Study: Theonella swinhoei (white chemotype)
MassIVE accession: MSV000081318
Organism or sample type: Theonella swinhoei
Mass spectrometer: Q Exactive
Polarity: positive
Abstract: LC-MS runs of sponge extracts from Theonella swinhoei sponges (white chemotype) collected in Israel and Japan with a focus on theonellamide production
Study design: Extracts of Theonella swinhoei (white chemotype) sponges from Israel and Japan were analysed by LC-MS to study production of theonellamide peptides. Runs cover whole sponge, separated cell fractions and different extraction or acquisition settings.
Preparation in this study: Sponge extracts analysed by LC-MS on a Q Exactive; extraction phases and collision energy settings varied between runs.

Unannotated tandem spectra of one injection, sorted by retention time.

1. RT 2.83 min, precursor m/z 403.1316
200.0527/1%
244.0786/1%
299.1210/1%
301.1363/1%
313.1364/2%
315.1516/1%
345.1260/12%
346.1290/2%
359.1417/2%
403.1314/100%

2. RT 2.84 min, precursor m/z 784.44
256.8201/74%
258.8170/46%
374.7345/51%
430.6956/47%
432.6927/87%
434.6898/65%
490.6506/52%
491.0594/76%
549.0181/100%
551.0158/59%

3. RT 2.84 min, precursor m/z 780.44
254.8232/59%
256.8201/75%
372.7372/58%
374.7342/40%
430.6958/95%
432.6925/50%
488.6542/45%
490.6512/42%
491.0590/50%
549.0178/100%

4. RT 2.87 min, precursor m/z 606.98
138.9061/6%
196.8648/15%
198.8618/16%
254.8232/25%
256.8202/48%
258.8174/15%
491.0593/100%
492.0623/16%
549.0180/90%
550.0211/17%

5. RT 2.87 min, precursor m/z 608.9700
196.8648/13%
198.8618/21%
254.8231/22%
256.8202/54%
258.8172/36%
491.0592/100%
492.0623/34%
549.0180/44%
550.0211/23%
551.0156/47%

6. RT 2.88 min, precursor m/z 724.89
198.8614/7%
254.8232/14%
256.8201/24%
258.8173/10%
372.7372/8%
491.0592/54%
492.0620/13%
549.0179/100%
550.0209/29%
551.0159/35%

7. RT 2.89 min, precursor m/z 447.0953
96.9222/6%
345.1005/7%
357.1002/33%
358.1028/5%
375.1113/3%
389.0898/8%
401.0899/3%
403.1057/6%
411.0723/2%
447.0953/100%

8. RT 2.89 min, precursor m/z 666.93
196.8648/16%
198.8618/20%
254.8230/22%
256.8203/45%
258.8172/25%
491.0592/100%
492.0627/28%
549.0181/69%
550.0211/22%
551.0155/35%

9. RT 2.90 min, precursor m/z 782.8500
254.8231/26%
256.8201/45%
372.7374/30%
374.7343/28%
430.6957/35%
432.6928/51%
490.6518/30%
491.0591/64%
549.0181/100%
551.0162/26%

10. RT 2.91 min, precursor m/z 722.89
196.8650/8%
198.8614/8%
254.8232/24%
256.8205/31%
258.8178/9%
372.7371/11%
430.6960/8%
491.0592/41%
549.0184/100%
550.0215/15%

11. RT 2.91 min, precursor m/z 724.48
254.8233/16%
256.8201/23%
258.8172/10%
372.7379/7%
374.7336/8%
491.0593/55%
492.0627/8%
549.0182/100%
550.0215/17%
551.0165/27%

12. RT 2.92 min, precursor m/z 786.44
256.8204/77%
258.8175/73%
316.7753/35%
374.7355/46%
376.7324/42%
432.6931/83%
434.6900/100%
491.0599/85%
549.0185/95%
551.0158/94%

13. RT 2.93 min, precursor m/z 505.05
96.9223/11%
469.0775/100%
470.0808/21%

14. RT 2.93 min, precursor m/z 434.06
80.9484/72%
82.9454/38%
187.0528/25%
196.8651/17%
198.8620/29%
205.0395/25%
248.0815/41%
249.0291/32%
258.1022/28%
302.0919/100%

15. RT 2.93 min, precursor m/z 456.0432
222.9900/54%
227.9930/18%
237.0056/59%
253.0005/19%
254.0083/100%
280.0111/22%
281.0556/20%
284.9898/16%
340.0332/19%
368.0637/48%

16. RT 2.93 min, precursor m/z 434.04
80.9484/77%
82.9454/39%
187.0527/26%
198.8620/32%
205.0395/29%
248.0814/43%
249.0291/31%
256.8204/19%
258.1021/26%
302.0919/100%

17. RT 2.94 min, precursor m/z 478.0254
132.0032/83%
160.0344/68%
295.0344/35%
318.0245/34%
319.9795/100%
333.0113/30%
347.0274/54%
375.9935/28%
406.0052/35%
434.0351/43%

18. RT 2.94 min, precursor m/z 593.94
132.0031/10%
160.0344/12%
319.9806/15%
347.0275/18%
375.9931/27%
390.0454/17%
406.0045/25%
434.0354/100%
435.0387/20%
491.9946/17%

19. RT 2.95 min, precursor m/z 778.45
254.8232/85%
256.8202/100%
370.7404/47%
372.7372/75%
374.7345/56%
428.6998/58%
430.6961/93%
432.6929/40%
488.6553/63%
490.6518/60%

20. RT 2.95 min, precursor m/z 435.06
80.9484/89%
82.9454/50%
187.0527/28%
198.8619/40%
200.8590/22%
205.0394/26%
248.0813/47%
249.0288/31%
258.1020/26%
302.0917/100%

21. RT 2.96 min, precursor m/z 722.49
196.8649/20%
254.8231/66%
256.8200/70%
258.8170/18%
314.7792/18%
372.7380/30%
432.6921/15%
434.0357/23%
491.0591/37%
549.0182/100%

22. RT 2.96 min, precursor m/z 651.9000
80.9484/14%
122.0815/7%
256.8208/14%
258.8166/15%
375.9934/24%
406.0038/16%
433.9519/12%
434.0353/100%
435.0375/18%
491.9946/20%

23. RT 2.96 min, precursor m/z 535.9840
132.0027/14%
160.0341/23%
204.0602/15%
319.9799/29%
347.0268/30%
375.9933/70%
390.0462/21%
406.0038/26%
434.0352/100%
435.0380/22%

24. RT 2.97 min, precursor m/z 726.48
196.8649/18%
198.8622/27%
254.8232/45%
256.8203/100%
258.8174/44%
372.7370/29%
374.7347/28%
491.0595/45%
549.0187/67%
551.0155/37%

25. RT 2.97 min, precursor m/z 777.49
254.8232/100%
256.8201/87%
370.7401/52%
372.7374/79%
374.7338/41%
428.6993/76%
430.6962/93%
486.6578/40%
488.6548/67%
490.6520/52%

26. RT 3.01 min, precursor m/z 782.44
254.8229/46%
256.8202/100%
258.8173/59%
372.7374/49%
374.7346/62%
430.6957/72%
432.6932/90%
434.6891/38%
490.6511/56%
549.0177/60%

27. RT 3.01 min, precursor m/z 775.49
254.8232/100%
256.8199/91%
370.7395/63%
372.7370/95%
428.6975/66%
430.6960/69%
432.6923/75%
434.6902/50%
488.6541/83%
490.6520/66%

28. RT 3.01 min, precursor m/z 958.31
256.8201/49%
372.7376/38%
430.6971/64%
432.6925/100%
488.6554/44%
490.6513/89%
548.6118/79%
549.0193/53%
550.6072/79%
606.5688/42%

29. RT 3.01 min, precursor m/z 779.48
254.8231/75%
256.8201/76%
370.7411/33%
372.7372/62%
374.7342/45%
428.6997/42%
430.6961/100%
432.6930/51%
488.6551/53%
490.6513/49%

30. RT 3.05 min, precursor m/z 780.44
254.8233/63%
256.8201/100%
258.8175/51%
372.7373/68%
374.7340/54%
430.6963/76%
432.6935/64%
488.6560/45%
490.6512/71%
549.0181/36%

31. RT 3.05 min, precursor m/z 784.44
256.8201/85%
258.8173/64%
372.7373/42%
374.7345/68%
376.7314/38%
430.6968/35%
432.6933/100%
434.6902/79%
490.6518/46%
549.0197/36%

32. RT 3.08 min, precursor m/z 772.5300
254.8231/100%
256.8203/55%
370.7411/56%
372.7374/61%
428.6997/48%
430.6958/75%
432.6923/69%
486.6591/42%
488.6539/73%
490.6526/40%

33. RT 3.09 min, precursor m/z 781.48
254.8230/64%
256.8203/100%
258.8174/44%
314.7790/40%
372.7373/62%
374.7345/58%
430.6964/90%
432.6931/93%
488.6558/39%
490.6513/58%

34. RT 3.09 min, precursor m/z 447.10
80.9484/6%
82.9454/4%
96.9222/41%
98.9194/15%
345.0988/3%
357.1004/15%
389.0888/4%
403.1066/3%
411.0727/6%
447.0955/100%

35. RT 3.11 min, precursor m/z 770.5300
254.8233/66%
256.8206/72%
372.7375/52%
428.6995/47%
430.6957/100%
432.6942/61%
434.0359/46%
488.6555/48%
490.6520/72%
546.6154/53%

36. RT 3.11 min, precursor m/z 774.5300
254.8231/96%
256.8196/96%
370.7403/62%
372.7369/91%
374.7343/48%
430.6959/100%
432.6922/90%
488.6543/100%
490.6517/74%
548.6110/52%

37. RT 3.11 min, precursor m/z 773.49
254.8229/56%
256.8199/46%
372.7371/45%
430.6961/64%
432.6930/100%
434.6906/54%
488.6540/56%
490.6516/43%
548.6097/41%
550.6069/43%

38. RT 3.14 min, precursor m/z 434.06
80.9484/100%
82.9454/53%
196.8649/23%
198.8620/42%
200.8590/21%
248.0814/26%
249.0290/18%
256.8204/24%
258.8175/19%
302.0917/62%

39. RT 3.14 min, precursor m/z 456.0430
222.9898/44%
227.9926/16%
237.0056/57%
253.0006/17%
254.0080/100%
280.0122/16%
281.0549/17%
284.9908/16%
340.0333/18%
368.0638/41%

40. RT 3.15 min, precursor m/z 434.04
80.9483/100%
82.9453/50%
187.0525/22%
196.8648/24%
198.8617/42%
200.8590/21%
248.0813/41%
249.0288/28%
256.8203/24%
302.0916/88%

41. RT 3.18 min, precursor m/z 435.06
72.0815/18%
80.9483/25%
187.0527/29%
205.0402/26%
206.0470/15%
248.0813/54%
249.0290/36%
258.1023/25%
302.0919/100%
303.0942/22%

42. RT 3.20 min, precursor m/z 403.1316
200.0533/1%
244.0783/1%
299.1208/1%
301.1374/1%
313.1364/2%
345.1260/12%
346.1292/1%
359.1414/2%
403.1315/100%

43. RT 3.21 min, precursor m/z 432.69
72.0814/14%
187.0526/22%
205.0395/24%
206.0471/10%
207.0183/9%
248.0812/42%
249.0290/30%
258.1021/23%
274.0603/9%
302.0917/100%

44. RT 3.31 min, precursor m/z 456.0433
222.9901/40%
237.0060/61%
252.0536/10%
253.0007/20%
254.0078/100%
269.0323/11%
280.0112/22%
281.0548/21%
309.0499/10%
368.0645/41%

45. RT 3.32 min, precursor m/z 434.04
72.0815/13%
187.0526/22%
205.0394/24%
206.0469/12%
248.0813/45%
249.0290/32%
258.1019/24%
287.0686/11%
302.0918/100%
303.0947/14%

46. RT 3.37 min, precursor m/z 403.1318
70.0656/1%
200.0528/1%
244.0783/1%
299.1213/1%
301.1354/1%
313.1356/2%
345.1259/12%
346.1296/2%
359.1405/2%
403.1314/100%

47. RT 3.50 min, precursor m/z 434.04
72.0814/14%
187.0525/23%
205.0394/24%
206.0477/13%
207.0190/9%
248.0813/43%
249.0293/30%
258.1022/25%
302.0916/100%
303.0947/15%

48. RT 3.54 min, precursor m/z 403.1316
200.0525/1%
244.0789/1%
299.1204/1%
301.1359/1%
313.1364/2%
345.1260/12%
346.1294/2%
359.1419/2%
403.1315/100%

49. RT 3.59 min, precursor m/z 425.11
66.0966/3%
207.1292/3%
306.8522/13%
335.1173/3%
340.2675/3%
359.8778/3%
425.1132/100%

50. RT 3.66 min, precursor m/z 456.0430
92.0998/12%
222.9897/49%
237.0061/69%
253.0007/22%
254.0076/100%
280.0125/24%
281.0569/11%
309.0510/11%
340.0328/26%
368.0633/56%

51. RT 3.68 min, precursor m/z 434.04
72.0814/15%
187.0527/25%
205.0394/25%
206.0469/12%
248.0812/44%
249.0289/35%
258.1021/27%
287.0690/13%
302.0918/100%
303.0948/19%

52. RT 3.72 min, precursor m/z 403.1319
200.0533/1%
244.0781/1%
299.1222/1%
301.1358/1%
313.1363/1%
345.1260/11%
346.1288/2%
359.1412/2%
403.1315/100%

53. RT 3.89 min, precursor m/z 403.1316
200.0528/1%
244.0791/1%
299.1208/1%
301.1368/1%
313.1358/1%
315.1529/1%
345.1258/11%
346.1298/2%
359.1418/2%
403.1315/100%

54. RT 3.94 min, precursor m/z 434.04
72.0814/16%
187.0526/28%
205.0394/27%
206.0470/13%
230.0707/10%
248.0813/46%
249.0289/34%
258.1020/26%
302.0917/100%
303.0944/17%

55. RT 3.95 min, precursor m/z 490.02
331.9958/9%
341.0095/80%
356.0336/29%
357.9786/11%
359.0208/61%
402.0385/9%
428.0225/9%
446.0295/100%
447.0305/9%
464.0386/35%

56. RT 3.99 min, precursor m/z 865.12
256.1046/7%
291.1554/80%
292.1594/7%
300.0966/89%
302.0917/100%
303.0959/10%
320.9991/7%
403.1292/44%
433.0740/14%
435.0688/32%

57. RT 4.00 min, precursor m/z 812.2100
160.0599/12%
242.0566/6%
288.0821/6%
291.1543/7%
335.1446/26%
343.7502/7%
381.1503/100%
403.1298/8%
487.4456/7%
729.5502/8%

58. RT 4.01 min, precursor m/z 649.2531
92.0994/11%
152.9444/3%
222.0903/3%
222.9735/2%
287.1212/25%
313.1359/4%
403.1348/6%
591.2484/5%
649.2524/100%

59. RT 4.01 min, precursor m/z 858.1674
315.1519/16%
359.1413/5%
403.1315/100%
404.1340/20%
425.1150/6%
479.0301/4%

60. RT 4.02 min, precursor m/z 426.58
80.9483/8%
92.1061/12%
136.0613/9%
160.0604/15%
302.0916/37%
335.1175/37%
367.1075/15%
368.1106/8%
419.0973/100%
420.1003/15%
